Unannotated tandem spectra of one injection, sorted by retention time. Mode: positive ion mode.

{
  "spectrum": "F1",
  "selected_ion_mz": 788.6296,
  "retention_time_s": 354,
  "mzs": [184.0739, 361.2747, 502.3335, 599.5042, 647.5029, 782.5634, 788.6244],
  "intensities": [33, 2, 2, 3, 46, 4, 100]
}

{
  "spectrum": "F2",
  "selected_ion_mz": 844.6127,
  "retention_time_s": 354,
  "mzs": [125.0003, 162.9562, 184.0736, 252.2702, 264.2698, 282.2857, 490.4936, 502.4974, 520.5051, 520.5255, 542.3182, 661.4387, 784.5175, 785.4556, 785.5193, 785.5726, 786.5780, 786.6069, 806.5735, 844.6117],
  "intensities": [1, 1, 14, 1, 9, 1, 1, 4, 4, 1, 1, 1, 1, 9, 1, 1, 2, 1, 6, 100]
}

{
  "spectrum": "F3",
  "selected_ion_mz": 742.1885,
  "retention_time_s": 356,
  "mzs": [125.0009, 184.0739, 396.2431, 469.2899, 503.3270, 524.4855, 528.5277, 546.5334, 725.5520, 728.5384, 737.0327],
  "intensities": [9, 100, 7, 7, 5, 4, 9, 15, 5, 10, 11]
}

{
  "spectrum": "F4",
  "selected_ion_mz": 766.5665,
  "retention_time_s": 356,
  "mzs": [146.9829, 184.0726, 185.0774, 465.2325, 561.4874, 583.4701, 625.5125, 707.4595, 708.5471],
  "intensities": [7, 14, 4, 9, 24, 91, 8, 100, 11]
}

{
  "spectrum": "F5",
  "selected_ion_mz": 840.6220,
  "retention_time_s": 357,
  "mzs": [184.0731, 782.5672],
  "intensities": [21, 100]
}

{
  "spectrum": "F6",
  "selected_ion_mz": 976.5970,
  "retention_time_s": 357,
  "mzs": [184.0735, 782.5643, 976.5921],
  "intensities": [13, 100, 17]
}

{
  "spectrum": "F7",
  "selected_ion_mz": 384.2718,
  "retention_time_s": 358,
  "mzs": [86.0961, 104.1060, 118.9185, 135.9266, 136.9310, 162.9455, 180.9648, 184.0763, 222.0181, 262.2516, 264.2705, 292.2995, 345.7322, 375.2686, 381.1396, 384.2724],
  "intensities": [4, 5, 7, 3, 3, 42, 2, 3, 5, 19, 2, 2, 3, 26, 2, 100]
}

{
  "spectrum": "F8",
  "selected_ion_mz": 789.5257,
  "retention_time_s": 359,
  "mzs": [184.0732, 478.3223, 504.3615, 528.5106, 529.5217, 549.4860, 600.5046, 648.5111, 666.4395, 730.4926, 730.5757, 731.5833, 731.6065, 768.5834, 769.2117, 775.5524, 787.0458],
  "intensities": [100, 4, 6, 9, 4, 6, 15, 69, 5, 5, 15, 5, 23, 5, 15, 5, 10]
}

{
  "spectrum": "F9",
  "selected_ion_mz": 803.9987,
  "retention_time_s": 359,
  "mzs": [86.0996, 184.0724, 185.0742, 568.5071, 619.4694, 620.4510, 620.4764, 744.4656, 745.5500, 751.5628, 751.5876, 804.0092],
  "intensities": [8, 100, 8, 19, 20, 5, 13, 25, 97, 14, 8, 26]
}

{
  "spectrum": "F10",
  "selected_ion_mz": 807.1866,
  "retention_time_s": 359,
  "mzs": [124.9997, 184.0730],
  "intensities": [5, 100]
}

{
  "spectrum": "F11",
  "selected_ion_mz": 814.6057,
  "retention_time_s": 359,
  "mzs": [184.0725, 673.5181, 754.1666, 755.4693, 756.5510],
  "intensities": [54, 16, 4, 5, 100]
}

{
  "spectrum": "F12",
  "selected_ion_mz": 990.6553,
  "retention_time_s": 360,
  "mzs": [104.1115, 184.0712, 185.0714, 471.2022, 527.2729, 527.2983, 563.2255, 571.4673, 583.3174, 637.2621, 637.2733, 675.3453, 693.3299, 695.4438, 695.4607, 749.3668, 795.5831, 796.5720, 805.4671, 807.5623, 990.6679],
  "intensities": [2, 2, 1, 14, 10, 4, 5, 2, 10, 8, 15, 4, 11, 2, 7, 4, 3, 27, 3, 2, 100]
}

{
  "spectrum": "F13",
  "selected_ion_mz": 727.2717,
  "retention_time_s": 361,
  "mzs": [125.0026, 184.0718, 668.4904],
  "intensities": [5, 100, 22]
}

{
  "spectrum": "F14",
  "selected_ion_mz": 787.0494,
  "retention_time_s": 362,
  "mzs": [184.0713, 475.8107, 550.3255, 623.4898, 787.0522],
  "intensities": [13, 7, 4, 13, 100]
}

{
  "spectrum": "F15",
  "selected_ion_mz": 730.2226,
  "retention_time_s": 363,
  "mzs": [125.0008, 184.0733],
  "intensities": [5, 100]
}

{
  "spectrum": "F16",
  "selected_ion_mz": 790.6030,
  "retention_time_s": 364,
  "mzs": [184.0733, 549.4952, 571.4598, 649.5202, 732.5305, 732.5579],
  "intensities": [100, 11, 5, 65, 18, 73]
}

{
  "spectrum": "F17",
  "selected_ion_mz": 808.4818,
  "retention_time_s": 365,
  "mzs": [125.0007, 184.0742, 185.0769, 186.0781, 806.0089],
  "intensities": [4, 100, 31, 12, 8]
}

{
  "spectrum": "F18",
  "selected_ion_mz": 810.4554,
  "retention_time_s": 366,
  "mzs": [125.0008, 184.0736, 185.0770, 186.0779, 807.5741, 808.5709],
  "intensities": [5, 100, 29, 25, 4, 11]
}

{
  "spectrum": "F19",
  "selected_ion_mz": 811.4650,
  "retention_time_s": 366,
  "mzs": [125.0019, 184.0744, 185.0767, 186.0787, 187.0825, 626.5177, 628.5226],
  "intensities": [9, 100, 41, 33, 7, 10, 6]
}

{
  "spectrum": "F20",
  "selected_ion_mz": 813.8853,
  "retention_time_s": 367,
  "mzs": [125.0014, 184.0728, 185.0805, 343.1948, 419.2511, 478.3275, 526.3256, 550.3288, 599.5048, 623.4983, 630.5117, 685.4192, 685.4465, 754.4767, 754.5039, 761.4654, 795.6226, 795.6574, 810.9824, 811.0744],
  "intensities": [4, 100, 6, 5, 6, 43, 18, 20, 14, 10, 17, 11, 5, 6, 8, 5, 4, 6, 10, 4]
}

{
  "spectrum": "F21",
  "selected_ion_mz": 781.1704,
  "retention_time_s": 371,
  "mzs": [146.9811, 184.0724, 184.0849, 185.0789, 597.4854, 721.4680, 760.5685, 761.5858, 762.5593],
  "intensities": [7, 100, 32, 5, 61, 31, 32, 22, 11]
}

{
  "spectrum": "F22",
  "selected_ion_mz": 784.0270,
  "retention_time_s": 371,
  "mzs": [125.0008, 184.0746, 185.0771, 781.0832],
  "intensities": [5, 100, 18, 4]
}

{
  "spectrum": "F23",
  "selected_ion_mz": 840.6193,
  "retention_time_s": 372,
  "mzs": [184.0735, 478.3203, 502.3208, 782.5682],
  "intensities": [16, 6, 5, 100]
}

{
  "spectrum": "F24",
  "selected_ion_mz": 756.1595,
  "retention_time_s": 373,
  "mzs": [184.0721, 185.0830],
  "intensities": [100, 23]
}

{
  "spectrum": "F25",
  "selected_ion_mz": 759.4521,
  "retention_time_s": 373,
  "mzs": [125.0016, 184.0750, 185.0777, 757.1613],
  "intensities": [5, 100, 17, 5]
}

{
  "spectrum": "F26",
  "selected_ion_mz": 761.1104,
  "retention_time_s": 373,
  "mzs": [125.0018, 184.0746, 185.0773, 186.0789],
  "intensities": [5, 100, 29, 11]
}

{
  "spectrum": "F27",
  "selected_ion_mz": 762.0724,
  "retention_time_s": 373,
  "mzs": [125.0014, 184.0743, 185.0772, 186.0794, 187.0828],
  "intensities": [5, 100, 42, 27, 5]
}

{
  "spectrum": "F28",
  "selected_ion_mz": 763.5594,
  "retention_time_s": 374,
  "mzs": [125.0006, 184.0753, 185.0776, 186.0791, 187.0861, 188.0889, 623.5005],
  "intensities": [8, 100, 64, 80, 23, 11, 7]
}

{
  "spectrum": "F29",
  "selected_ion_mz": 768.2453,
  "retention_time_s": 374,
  "mzs": [184.0748, 185.0759, 581.5073, 623.5057, 626.5104, 758.5699, 758.6326, 759.5708, 759.6118, 760.5721],
  "intensities": [53, 6, 16, 84, 13, 84, 7, 100, 13, 98]
}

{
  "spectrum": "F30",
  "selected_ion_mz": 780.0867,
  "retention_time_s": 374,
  "mzs": [184.0731, 185.0840, 502.3360, 597.5030, 721.4780, 758.5490, 758.5736, 759.5768],
  "intensities": [18, 8, 4, 10, 16, 5, 24, 100]
}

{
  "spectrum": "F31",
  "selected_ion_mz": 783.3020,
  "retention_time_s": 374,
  "mzs": [125.0006, 184.0745, 185.0774],
  "intensities": [6, 100, 5]
}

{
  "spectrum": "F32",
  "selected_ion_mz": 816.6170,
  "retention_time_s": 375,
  "mzs": [184.0737, 758.5686],
  "intensities": [22, 100]
}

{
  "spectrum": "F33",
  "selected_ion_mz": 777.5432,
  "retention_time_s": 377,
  "mzs": [184.0719, 185.0804, 443.1944, 478.3286, 502.3264, 575.5065, 624.4984, 636.5107, 636.5527, 637.4196, 649.4230, 737.4340, 737.4501, 775.0806, 777.5448],
  "intensities": [12, 1, 2, 18, 9, 7, 4, 2, 2, 3, 9, 3, 1, 2, 100]
}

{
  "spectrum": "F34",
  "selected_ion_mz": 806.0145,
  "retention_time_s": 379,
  "mzs": [125.0009, 184.0741, 502.3314, 504.3482, 601.5225, 746.4775, 747.5615, 780.5417, 784.5809, 784.6254, 785.5930, 786.5834],
  "intensities": [13, 100, 6, 4, 6, 5, 11, 5, 63, 10, 24, 8]
}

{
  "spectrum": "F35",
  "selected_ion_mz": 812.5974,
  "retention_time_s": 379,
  "mzs": [184.0745, 185.0773, 186.0786, 187.0803, 341.3073, 627.5320, 753.4813, 810.0035, 812.5952],
  "intensities": [11, 5, 5, 1, 1, 11, 2, 1, 100]
}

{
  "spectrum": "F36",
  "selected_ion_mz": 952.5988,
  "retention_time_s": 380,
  "mzs": [184.0740, 758.5662, 952.5989],
  "intensities": [12, 100, 21]
}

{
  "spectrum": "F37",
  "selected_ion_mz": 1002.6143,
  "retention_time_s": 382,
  "mzs": [184.0735, 808.5832, 1002.6106],
  "intensities": [12, 100, 22]
}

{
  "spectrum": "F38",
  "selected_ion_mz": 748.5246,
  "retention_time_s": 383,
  "mzs": [184.0737, 185.0766, 292.3045, 359.2591, 361.2754, 388.2614, 390.2780, 482.2724, 607.5089, 746.1461, 748.5222],
  "intensities": [10, 4, 2, 34, 4, 1, 21, 3, 15, 2, 100]
}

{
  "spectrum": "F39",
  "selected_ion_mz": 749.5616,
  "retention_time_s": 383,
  "mzs": [121.1021, 129.0541, 129.0711, 131.0861, 132.0895, 145.0986, 184.0746, 185.0778, 186.0795, 267.2057, 293.3040, 359.2597, 359.2868, 360.2611, 362.2746, 362.2892, 388.2598, 389.2641, 390.2769, 391.2812, 482.2765, 483.2700, 607.5012, 608.5170, 731.5282, 747.1328],
  "intensities": [11, 4, 5, 4, 5, 7, 28, 10, 11, 4, 6, 75, 11, 100, 4, 9, 6, 10, 42, 49, 23, 15, 9, 78, 14, 11]
}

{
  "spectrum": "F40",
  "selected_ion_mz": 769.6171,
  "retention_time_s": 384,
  "mzs": [184.0733, 579.5367, 580.5377, 628.5311, 752.5438, 769.6094],
  "intensities": [28, 13, 79, 5, 4, 100]
}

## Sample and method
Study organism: Homo sapiens/Rattus norvegicus
Sample: method: QTOF positive mode
Title: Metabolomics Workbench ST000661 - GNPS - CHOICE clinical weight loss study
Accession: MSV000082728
